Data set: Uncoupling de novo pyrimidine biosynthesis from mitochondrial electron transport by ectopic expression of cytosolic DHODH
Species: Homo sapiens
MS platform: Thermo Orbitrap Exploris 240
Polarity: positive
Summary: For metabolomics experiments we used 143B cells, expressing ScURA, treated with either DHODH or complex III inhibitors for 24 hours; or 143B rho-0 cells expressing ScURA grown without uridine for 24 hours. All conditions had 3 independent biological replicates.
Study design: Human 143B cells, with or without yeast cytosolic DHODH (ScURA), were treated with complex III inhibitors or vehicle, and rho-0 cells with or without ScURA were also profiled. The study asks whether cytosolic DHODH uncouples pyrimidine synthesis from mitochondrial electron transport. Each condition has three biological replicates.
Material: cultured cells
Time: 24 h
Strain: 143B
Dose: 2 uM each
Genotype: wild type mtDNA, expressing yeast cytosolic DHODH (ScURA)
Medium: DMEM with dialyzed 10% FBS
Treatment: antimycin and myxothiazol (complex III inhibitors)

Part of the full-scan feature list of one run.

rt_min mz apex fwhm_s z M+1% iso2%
7.29 90.055 1.3e7 4 - - -
7.35 90.055 2.9e7 4 1 0 -
7.35 171.113 2.6e6 17 - - -
7.35 130.050 1.7e6 3 - - -
7.36 132.077 4.9e7 9 1 4 -
7.38 90.055 3.3e7 6 1 0 -
7.38 104.071 4.4e6 14 - - -
7.38 91.058 1.2e6 8 1 11 -
7.41 100.076 2.9e6 20 - - -
7.43 130.050 2.1e7 4 - - -
7.43 84.044 2.1e6 4 - - -
7.44 129.066 1.1e7 6 1 5 2
7.44 148.080 6.2e6 4 - - -
7.44 666.134 1.2e6 11 1 25 6
7.46 212.095 2.1e7 9 - - -
7.49 147.072 2.1e6 5 - - -
7.50 330.073 4.3e6 12 - - -
7.50 120.066 4.0e6 5 - - -
7.52 169.058 4.4e6 9 1 5 -
7.53 130.050 1.2e8 6 1 3 -
7.55 148.073 3.8e6 6 - - -
7.56 184.073 1.8e6 4 - - -
7.58 358.164 2.3e6 16 1 12 5
7.60 348.070 2.5e6 13 1 13 -
7.61 147.076 7.2e8 14 1 6 1
7.61 130.050 1.9e8 4 1 6 1
7.61 84.044 1.9e7 9 1 4 -
7.61 101.071 7.8e6 10 1 5 -
7.61 148.073 5.7e6 9 1 6 -
7.61 665.120 3.2e6 12 - - -
7.61 293.146 1.5e6 13 1 17 -
7.64 148.060 2.9e6 5 - - -
7.66 664.117 1.4e7 12 - - -
7.66 147.081 2.0e6 6 - - -
7.67 148.080 3.2e7 4 - - -
7.67 147.080 4.7e6 7 - - -
7.67 132.102 1.6e6 15 - - -
7.67 123.055 1.6e6 8 1 11 -
7.69 130.050 1.5e8 8 1 5 -
7.70 147.078 8.9e6 6 1 7 -
7.70 100.076 2.6e6 12 - - -
7.70 190.071 2.1e6 5 - - -
7.70 332.562 1.6e6 16 1 12 -
7.72 101.071 5.9e6 6 - - -
7.78 308.091 1.0e8 13 1 11 5
7.78 615.175 4.2e6 10 1 24 8
7.80 184.068 1.6e6 5 - - -
7.80 519.179 1.2e6 11 1 19 14
7.81 491.157 3.8e6 14 1 16 5
7.81 100.076 2.9e6 57 - - -
7.81 172.060 1.6e6 10 - - -
7.81 637.157 1.2e6 11 - - -
7.83 190.071 7.7e6 8 1 8 -
7.84 104.071 7.0e6 11 1 4 -
7.86 184.067 2.7e6 6 - - -
7.86 171.113 2.3e6 25 - - -
7.86 206.055 1.7e6 5 - - -
7.86 118.086 1.6e6 10 - - -
7.86 361.183 1.1e6 7 1 18 -
7.89 185.076 3.8e7 12 - - -
7.89 513.139 2.0e6 15 1 19 -
7.91 149.064 7.0e6 5 1 2 -
7.91 216.063 2.8e6 8 1 6 -
7.92 148.060 1.3e8 11 1 0 1
7.92 102.055 3.5e6 7 1 6 -
7.94 262.051 6.2e6 33 1 6 5
7.94 106.050 2.9e6 4 - - -
7.94 185.071 2.7e6 4 - - -
7.94 399.129 1.7e6 7 - - -
7.95 184.073 8.0e8 6 - - -
7.98 130.050 1.3e7 7 - - -
7.98 125.000 1.2e6 11 - - -
8.01 184.073 1.1e9 7 1 6 1
8.01 106.050 7.8e6 7 1 4 -
8.01 185.071 3.8e6 7 1 7 16
8.01 368.137 1.3e6 9 - - -
8.03 367.139 2.0e8 10 1 11 2
8.05 184.077 7.2e6 7 - - -
8.05 550.206 7.1e6 7 1 15 4
8.05 184.069 6.5e6 8 - - -
8.05 389.121 3.0e6 13 1 10 -
8.05 578.227 1.6e6 9 1 26 -
8.06 184.082 1.6e6 11 - - -
8.08 186.078 6.0e6 4 - - -
8.08 427.106 4.6e6 13 1 13 -
8.08 76.039 1.4e6 11 - - -
8.11 395.161 6.2e6 16 - - -
8.12 245.113 2.7e6 12 1 13 -
8.12 428.179 2.3e6 10 1 13 -
8.14 206.055 4.4e6 20 - - -
8.17 106.050 2.8e6 7 - - -
8.19 258.110 6.1e6 5 - - -
8.19 194.085 3.5e6 54 1 8 -
8.19 171.113 2.7e6 4 1 10 -
8.19 234.077 1.3e6 18 - - -
8.31 399.145 1.5e7 8 1 15 5
8.34 231.098 2.0e6 11 1 10 -
8.40 134.045 2.2e6 12 1 5 -
8.40 171.113 2.1e6 25 - - -
8.40 630.071 2.1e6 20 1 19 -
8.40 276.119 1.8e6 11 1 13 -
8.46 625.116 2.6e6 11 1 20 5
8.48 608.089 2.1e7 12 1 19 6
8.48 204.087 8.8e6 9 1 9 1
8.49 186.076 5.2e6 7 1 8 -
8.51 212.095 2.8e7 35 - - -
8.51 214.091 1.4e6 36 - - -
8.53 239.139 1.7e6 38 - - -
8.56 428.037 5.4e6 13 1 10 2
8.57 190.107 1.3e6 26 - - -
8.60 277.139 8.0e6 8 1 11 1
8.62 104.071 3.8e6 33 1 5 -
8.71 204.087 2.3e6 4 1 8 -
8.73 438.843 1.4e6 26 - - -
8.73 186.076 1.3e6 8 1 11 -
8.76 100.076 2.6e6 6 - - -
8.77 416.861 3.6e6 22 1 5 3
8.81 144.982 1.4e6 23 - - -
8.81 176.971 1.4e6 7 - - -
8.84 98.984 1.3e6 13 - - -
8.90 176.971 1.5e6 11 - - -
8.96 223.075 2.9e6 13 1 8 5
9.07 104.107 3.0e6 5 - - -
9.07 171.113 1.6e6 16 - - -
9.17 104.107 5.1e6 17 1 6 -
9.17 194.085 2.0e6 7 - - -
9.20 584.089 1.8e6 9 1 16 5
9.20 405.010 1.6e6 12 1 10 3
9.21 617.949 1.5e6 36 - - -
9.21 239.139 1.5e6 314 - - -
9.21 618.074 1.4e6 35 - - -
9.23 184.073 3.7e6 18 - - -
9.23 194.085 2.5e6 14 - - -
9.26 212.095 2.9e7 20 1 0 5
9.26 508.003 2.4e7 11 1 10 3
9.26 276.196 2.0e6 369 - - -
9.26 709.935 1.2e6 31 - - -
9.27 104.071 2.7e6 82 1 5 -
9.27 213.098 2.2e6 19 1 4 -
9.29 171.113 1.8e6 24 - - -
9.30 242.642 3.5e6 11 2 23 -
9.32 529.985 2.1e6 16 1 12 3
9.35 265.112 4.5e6 27 1 13 5
9.40 100.076 2.8e6 64 - - -
9.45 277.103 3.0e6 7 1 12 -
9.45 283.019 2.0e6 9 1 7 -
9.51 305.098 3.5e6 8 1 12 2
9.51 327.080 1.2e6 9 1 13 -
9.55 397.165 1.7e6 19 1 18 4
9.62 171.113 1.8e6 10 - - -
9.62 262.907 1.4e6 5 - - -
9.63 194.085 1.3e6 7 - - -
9.77 171.113 2.1e6 14 - - -
9.77 262.907 1.7e6 6 - - -
9.79 714.811 1.3e6 56 - - -
9.85 270.059 1.2e6 8 1 10 -
9.88 248.077 8.1e6 8 1 10 1
9.90 714.644 1.3e6 55 - - -
9.93 502.003 3.7e6 10 1 10 4
9.93 484.976 3.3e6 10 1 11 3
9.93 506.958 1.5e6 11 1 11 -
9.93 714.727 1.5e6 50 - - -
9.95 171.113 1.6e6 5 - - -
9.98 259.021 1.9e6 9 1 7 -
9.98 194.085 1.5e6 32 - - -
10.01 444.032 1.5e6 11 1 10 3
10.04 171.113 1.7e6 5 - - -
10.13 74.096 1.4e6 31 - - -
10.15 100.076 2.7e6 11 - - -
10.15 171.113 1.6e6 8 - - -
10.18 483.992 2.6e6 10 1 10 3
10.21 74.096 1.5e6 5 - - -
10.24 100.076 2.6e6 9 - - -
10.31 74.096 1.7e6 6 - - -
10.31 171.113 1.6e6 8 - - -
10.35 171.113 1.5e6 13 - - -
10.37 74.096 2.0e6 6 - - -
10.61 100.076 2.8e6 12 - - -
10.62 598.069 1.8e6 9 1 18 5
10.64 523.998 4.3e6 12 1 12 3
10.64 171.113 1.6e6 8 - - -
10.64 194.085 1.5e6 25 - - -
10.65 104.071 1.7e6 126 - - -
10.71 74.096 2.5e6 24 - - -
10.81 74.096 2.4e6 4 - - -
10.83 100.076 2.5e6 11 - - -
10.89 74.096 2.5e6 6 - - -
10.89 171.113 1.6e6 18 - - -
10.93 137.071 5.4e6 5 - - -
11.04 74.096 2.8e6 9 - - -
11.04 100.076 2.6e6 9 - - -
11.11 74.096 2.8e6 4 - - -
11.11 171.113 1.5e6 6 - - -
11.14 176.971 1.4e6 8 - - -
11.15 137.071 3.5e7 10 1 0 -
11.15 74.096 2.8e6 7 - - -
11.17 138.074 2.7e6 13 1 3 -
11.23 322.077 2.1e6 9 1 13 2
11.26 176.971 1.8e6 7 - - -
11.26 171.113 1.5e6 7 - - -
11.26 194.085 1.2e6 21 - - -
11.37 74.096 3.3e6 12 - - -
11.39 176.971 2.1e6 8 - - -
11.40 74.096 2.9e6 4 - - -
11.42 147.113 5.3e6 13 1 6 -
11.45 74.096 2.9e6 3 - - -
11.47 176.971 2.5e6 5 - - -
11.47 171.113 1.4e6 5 - - -
11.50 194.085 1.5e6 21 - - -
11.53 74.096 3.6e6 5 - - -
11.53 100.076 2.7e6 33 - - -
11.53 171.113 1.5e6 5 - - -
11.58 198.953 1.3e6 7 - - -
11.59 74.097 3.3e6 6 - - -
11.62 175.119 1.3e6 4 - - -
11.65 171.113 1.5e6 8 - - -
11.67 100.076 2.7e6 6 - - -
11.67 198.953 1.4e6 6 - - -
11.68 175.119 6.5e6 5 - - -
11.68 176.971 3.4e6 13 - - -
11.72 74.096 3.4e6 5 - - -
11.75 194.085 1.3e6 9 - - -
11.84 175.119 2.2e7 15 1 0 -
11.86 74.096 4.1e6 19 - - -
11.86 176.122 1.4e6 15 1 7 -
11.87 171.113 1.9e6 17 - - -
11.87 194.085 1.4e6 10 - - -
11.92 176.971 3.9e6 15 - - -
11.96 74.096 3.7e6 7 - - -
11.98 156.077 3.1e6 19 - - -
11.98 194.085 1.3e6 7 - - -
12.04 74.096 3.8e6 5 - - -
12.04 171.113 1.5e6 6 - - -
12.06 176.971 4.4e6 8 - - -
12.06 156.077 3.1e6 5 - - -
12.06 100.076 2.7e6 5 - - -
12.09 74.097 3.5e6 5 - - -
12.15 176.971 4.6e6 6 - - -
12.20 100.076 2.7e6 8 - - -
12.20 194.085 1.2e6 9 - - -
12.23 176.971 5.0e6 8 - - -
12.25 156.077 3.7e6 11 - - -
12.25 74.096 3.3e6 4 - - -
12.25 100.076 2.8e6 19 - - -
12.31 156.077 3.7e6 7 1 8 -
12.35 74.096 4.1e6 13 - - -
12.35 171.113 1.5e6 12 - - -
12.39 194.085 1.3e6 15 - - -
12.40 176.971 5.1e6 9 - - -
12.43 198.953 1.6e6 33 - - -
12.45 171.113 1.5e6 6 - - -
12.50 74.096 3.9e6 6 - - -
12.50 171.113 1.5e6 12 - - -
12.51 104.071 1.2e6 35 - - -
12.53 74.096 4.0e6 3 - - -
12.53 198.953 1.7e6 8 - - -
12.56 194.085 1.3e6 11 - - -
12.59 100.076 2.8e6 22 - - -
12.62 176.971 5.6e6 10 - - -
12.62 74.096 3.8e6 6 - - -
12.64 198.953 1.7e6 5 - - -
12.67 74.096 4.0e6 6 - - -
12.71 194.085 1.4e6 22 - - -
12.73 74.097 4.2e6 4 - - -
12.76 176.971 5.7e6 8 - - -
12.84 198.953 1.7e6 12 - - -
12.90 198.953 1.7e6 7 - - -
12.98 74.096 4.4e6 5 - - -
13.04 156.077 1.9e6 17 - - -
13.06 176.971 6.2e6 18 - - -
13.06 171.113 1.4e6 5 - - -
13.12 198.953 1.7e6 14 - - -
13.15 176.971 6.4e6 12 - - -
13.15 100.076 2.8e6 17 - - -
13.17 352.935 4.6e6 134 - - -
13.17 194.085 1.4e6 17 - - -
13.18 171.113 1.5e6 9 - - -
13.25 74.096 4.4e6 6 - - -
13.31 104.071 1.2e6 72 - - -
13.35 176.971 6.5e6 8 - - -
13.35 74.096 4.4e6 5 - - -
13.37 100.076 2.8e6 17 - - -
13.37 194.085 1.5e6 12 - - -
13.39 74.096 4.5e6 10 - - -
13.42 198.953 1.9e6 14 - - -
13.51 100.076 2.8e6 11 - - -
13.51 171.113 1.5e6 25 - - -
13.53 176.971 6.7e6 14 - - -
13.53 194.085 1.5e6 11 - - -
13.54 198.953 2.0e6 17 1 1 -
13.67 74.096 4.8e6 12 - - -
13.71 176.971 6.6e6 5 - - -
13.71 194.085 1.5e6 8 - - -
13.78 74.096 4.4e6 5 - - -
13.81 176.971 6.7e6 6 1 1 -
13.81 100.076 2.8e6 10 - - -
13.87 212.095 1.0e7 52 - - -
13.87 194.085 1.5e6 12 - - -
13.87 171.113 1.4e6 9 - - -
13.89 176.971 6.8e6 7 - - -
13.93 100.076 2.9e6 9 - - -
13.96 74.096 4.7e6 12 1 4 -
14.00 176.971 6.5e6 12 - - -
14.03 374.917 1.8e6 138 - - -
14.07 220.935 1.5e6 6 - - -
14.09 74.096 4.3e6 11 - - -
14.10 198.953 2.4e6 29 1 2 -
14.13 100.076 3.0e6 14 - - -
14.13 220.935 2.4e6 4 - - -
14.13 396.899 1.5e6 30 1 3 2
14.13 171.113 1.4e6 4 - - -
14.18 242.917 1.9e6 22 - - -
14.20 264.899 1.6e6 8 - - -
14.21 74.096 4.2e6 4 - - -
14.21 128.954 2.9e6 4 - - -
14.24 62.982 1.3e6 4 - - -
14.28 62.982 4.9e6 3 - - -
14.28 146.165 2.1e6 12 - - -
14.28 198.953 1.5e6 9 - - -
14.29 74.096 4.4e6 20 - - -
14.37 146.165 1.9e6 6 1 12 -
14.48 128.951 1.3e6 20 - - -
14.49 296.918 6.0e6 21 1 5 3
14.49 276.915 1.9e6 19 - - -
14.51 610.866 2.6e6 17 1 9 -
14.51 842.804 1.7e6 12 1 22 -
14.51 718.803 1.4e6 13 1 17 -
14.51 234.910 1.1e6 17 - - -
14.52 592.829 8.7e6 17 - - -
14.52 526.883 8.0e6 19 1 10 -
14.52 592.804 5.3e6 16 1 7 9
14.52 658.775 4.9e6 17 - - -
14.52 685.830 2.7e6 13 1 12 -
14.52 884.795 2.5e6 15 1 13 6
14.52 696.821 2.2e6 16 1 12 -
14.52 853.795 2.0e6 15 1 19 -
14.52 782.776 1.9e6 16 - - -
14.52 749.803 1.6e6 13 1 16 -
14.52 128.950 1.3e6 9 - - -
14.54 340.882 6.7e7 19 1 3 2
14.54 380.875 4.0e7 19 1 4 -
14.54 446.846 3.3e7 18 1 5 3
14.54 424.865 2.3e7 17 - - -
14.54 486.839 1.8e7 17 1 5 2
14.54 552.811 1.5e7 16 1 7 4
14.54 486.865 1.4e7 18 1 6 4
14.54 530.829 8.9e6 17 1 6 -
14.54 676.812 7.3e6 15 - - -
14.54 716.830 7.1e6 15 1 14 5
14.54 636.793 6.1e6 16 1 8 -
14.54 314.903 5.7e6 19 - - -
14.54 698.794 4.4e6 17 1 11 -
14.54 727.821 3.3e6 13 1 13 -
14.54 769.812 3.1e6 12 1 12 -
14.54 720.776 2.4e6 16 1 9 7
14.54 764.739 2.0e6 15 1 12 -
14.54 581.838 1.9e6 15 - - -
14.54 791.794 1.6e6 14 - - -
14.54 804.758 1.4e6 16 1 14 -
14.54 698.768 1.4e6 16 - - -
14.54 64.016 1.2e6 19 - - -
14.54 864.786 1.1e6 15 - - -
14.54 656.803 1.1e6 14 - - -
14.56 318.900 2.6e7 20 - - -
14.56 402.883 2.1e7 19 1 5 3
14.56 570.847 1.1e7 17 1 9 5
14.56 358.893 9.6e6 18 - - -
14.56 654.830 9.0e6 17 - - -
14.56 548.865 7.3e6 18 1 10 -
14.56 614.811 6.7e6 16 1 9 4
14.56 398.885 3.4e6 18 1 6 -
14.56 420.867 3.1e6 17 - - -
14.56 694.848 2.8e6 17 1 14 8
14.56 354.895 2.5e6 17 - - -
14.56 665.821 2.1e6 13 1 21 -
14.56 612.838 2.0e6 13 1 7 8
14.56 758.821 1.9e6 15 - - -
14.56 634.821 1.5e6 13 - - -
14.56 645.811 1.2e6 13 - - -
14.57 234.918 1.4e8 21 1 2 1
14.57 274.910 1.2e8 21 1 3 -
14.57 168.946 5.7e7 22 1 1 1
14.57 62.982 2.7e7 8 - - -
14.57 508.847 1.0e7 17 1 8 4
14.57 208.939 9.9e6 21 - - -
14.57 252.928 9.5e6 20 - - -
14.57 632.848 8.2e6 17 1 10 5
14.57 464.883 7.8e6 19 1 6 5
14.57 738.812 5.3e6 15 - - -
14.57 800.813 4.7e6 17 - - -
14.57 822.795 3.9e6 14 1 13 5
14.57 811.804 2.7e6 15 1 18 -
14.57 760.794 2.3e6 14 1 13 -
14.57 643.839 2.3e6 14 - - -
14.57 780.803 2.2e6 14 1 15 -
14.57 623.830 1.8e6 15 - - -
14.57 674.839 1.8e6 13 1 10 -
14.57 601.847 1.4e6 14 - - -
14.57 541.820 1.3e6 15 - - -
14.57 539.847 1.2e6 12 - - -
